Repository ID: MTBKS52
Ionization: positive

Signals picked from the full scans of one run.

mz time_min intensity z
241.879 10.13 1.6e1 -
115.971 10.14 2.5e1 -
297.230 10.17 2.2e1 -
111.988 10.19 1.6e1 -
130.970 10.20 3.7e1 -
158.003 10.20 3.2e1 -
112.522 10.22 1.6e1 -
191.177 10.22 3.8e1 -
1032.437 10.22 2.8e1 -
360.292 10.23 7.4e1 -
135.121 10.25 3.3e1 -
346.282 10.27 7.4e1 -
498.278 10.27 2.9e1 -
367.630 10.28 2.4e1 -
659.320 10.29 8.1e1 -
115.967 10.29 2.0e1 -
1033.471 10.29 1.6e1 -
367.131 10.31 5.8e1 -
731.237 10.31 5.2e1 1
261.212 10.31 4.7e1 -
390.306 10.32 8.0e1 -
341.248 10.32 2.4e1 -
368.131 10.33 3.9e1 -
366.134 10.33 3.2e1 -
391.300 10.33 2.5e1 -
705.277 10.33 1.9e1 -
151.093 10.33 1.6e1 -
141.961 10.33 3.7e1 -
191.182 10.33 1.8e1 -
297.230 10.33 1.7e1 -
661.309 10.33 1.5e1 -
730.229 10.34 7.6e1 -
130.013 10.34 1.9e1 -
335.243 10.35 5.1e1 -
154.986 10.35 1.5e1 -
128.956 10.36 3.3e1 -
677.325 10.36 2.3e1 -
111.522 10.36 1.8e1 -
376.285 10.37 2.1e1 -
404.319 10.38 7.8e1 -
151.099 10.40 1.5e1 -
1033.461 10.41 1.5e1 -
169.980 10.42 1.6e1 -
181.120 10.44 1.6e1 -
143.963 10.44 2.4e1 -
139.993 10.45 3.1e1 -
100.513 10.47 2.6e1 -
1032.441 10.47 2.4e1 -
111.525 10.48 2.0e1 -
516.276 10.48 1.5e1 -
130.971 10.49 3.6e1 -
181.124 10.50 1.9e1 -
145.945 10.50 1.5e1 -
115.970 10.52 2.1e1 -
158.002 10.53 2.1e1 -
452.222 10.54 1.6e1 -
143.961 10.54 1.5e1 -
731.749 10.55 1.9e1 -
728.233 10.55 2.1e1 -
707.767 10.55 1.5e1 -
368.130 10.56 5.8e1 -
480.288 10.56 2.2e1 -
732.233 10.57 6.8e1 -
696.344 10.57 6.3e1 -
708.358 10.57 6.1e1 -
516.294 10.57 3.1e1 -
309.187 10.57 2.9e1 -
677.315 10.58 6.4e1 1
704.785 10.58 6.1e1 -
1376.602 10.58 4.2e1 1
1043.937 10.58 3.2e1 1
660.317 10.58 2.9e1 -
659.323 10.59 8.0e1 -
243.207 10.59 4.5e1 -
569.200 10.59 3.1e1 -
735.254 10.59 2.2e1 -
1370.656 10.59 2.1e1 -
368.634 10.59 1.9e1 -
1406.538 10.59 1.6e1 -
366.633 10.60 1.8e1 -
703.776 10.60 1.5e1 -
358.137 10.60 1.5e1 -
568.207 10.60 1.5e1 -
704.279 10.60 7.6e1 -
1375.600 10.60 6.4e1 -
673.253 10.60 5.2e1 -
706.773 10.60 4.8e1 -
633.240 10.60 3.7e1 -
593.210 10.60 3.0e1 -
186.958 10.60 3.0e1 -
286.110 10.60 2.2e1 -
1042.421 10.60 1.6e1 2
468.282 10.61 3.7e1 -
229.138 10.61 2.4e1 -
368.126 10.62 4.4e1 -
366.127 10.62 4.4e1 -
1152.560 10.63 7.1e1 1
677.327 10.63 6.1e1 -
674.260 10.63 2.3e1 -
1152.545 10.64 6.8e1 1
707.276 10.64 3.8e1 -
355.254 10.64 3.8e1 -
604.733 10.64 1.4e1 -
154.988 10.65 1.5e1 -
286.105 10.66 2.1e1 -
128.958 10.68 2.9e1 -
993.511 10.68 1.5e1 -
158.005 10.70 2.1e1 -
143.961 10.70 2.1e1 -
452.215 10.71 5.6e1 -
128.953 10.71 2.7e1 -
184.983 10.71 2.4e1 -
519.731 10.71 2.1e1 -
545.244 10.71 2.0e1 -
574.203 10.72 1.6e1 -
412.185 10.73 3.6e1 -
541.273 10.74 2.6e1 -
115.971 10.74 2.0e1 -
287.612 10.74 1.9e1 -
546.739 10.74 1.6e1 -
286.614 10.75 2.1e1 -
545.229 10.76 1.5e1 -
128.957 10.77 3.4e1 -
521.245 10.80 7.0e1 -
141.968 10.80 3.9e1 -
139.990 10.80 3.2e1 -
154.991 10.80 1.7e1 -
110.023 10.81 2.7e1 -
111.524 10.82 2.3e1 -
241.882 10.82 1.5e1 -
113.016 10.82 1.5e1 -
143.965 10.83 1.9e1 -
111.985 10.83 1.8e1 -
130.972 10.85 2.9e1 -
128.953 10.86 2.9e1 -
115.969 10.86 2.2e1 -
775.366 10.92 2.8e1 -
348.129 10.93 1.7e1 -
331.122 10.95 2.5e1 -
158.963 10.97 7.0e1 -
186.960 10.98 3.2e1 -
154.992 10.98 1.8e1 -
578.234 10.98 4.5e1 -
140.998 10.98 1.7e1 -
115.968 10.99 2.3e1 -
113.969 11.00 4.8e1 -
617.231 11.00 3.1e1 -
130.011 11.00 2.2e1 -
128.953 11.01 3.2e1 -
100.513 11.01 2.6e1 -
430.867 11.01 1.9e1 -
776.366 11.01 1.5e1 -
186.955 11.03 2.5e1 -
596.260 11.04 1.6e1 -
158.005 11.04 2.7e1 -
130.970 11.06 2.8e1 -
494.289 11.07 3.6e1 -
182.976 11.09 2.2e1 -
113.967 11.09 4.1e1 -
184.979 11.09 2.4e1 -
487.213 11.10 7.0e1 -
139.990 11.12 3.2e1 -
559.136 11.12 2.7e1 -
488.207 11.12 2.6e1 -
145.959 11.13 1.6e1 -
527.204 11.14 8.3e1 -
169.976 11.14 1.5e1 -
130.976 11.15 2.3e1 -
128.957 11.15 2.9e1 -
469.208 11.16 4.8e1 -
528.208 11.16 2.6e1 -
335.240 11.16 1.8e1 -
110.023 11.17 2.9e1 -
480.274 11.18 4.3e1 -
558.127 11.18 3.1e1 -
982.471 11.18 2.1e1 1
291.181 11.20 5.7e1 -
143.960 11.20 2.4e1 -
140.997 11.20 1.5e1 -
130.968 11.20 2.3e1 -
337.260 11.21 7.4e1 -
291.186 11.22 6.8e1 -
139.992 11.22 4.0e1 -
500.253 11.22 2.2e1 -
1014.711 11.23 2.6e1 -
596.275 11.24 2.6e1 -
1014.732 11.24 2.5e1 -
240.097 11.24 2.3e1 -
111.525 11.24 2.2e1 -
581.248 11.25 1.7e1 -
542.285 11.26 5.9e1 -
452.218 11.26 5.1e1 -
139.994 11.26 3.1e1 -
287.619 11.26 2.4e1 -
1352.278 11.26 1.8e1 3
288.625 11.26 1.7e1 -
113.019 11.26 1.5e1 -
635.166 11.26 3.8e1 -
775.366 11.26 2.4e1 -
601.226 11.27 3.9e1 -
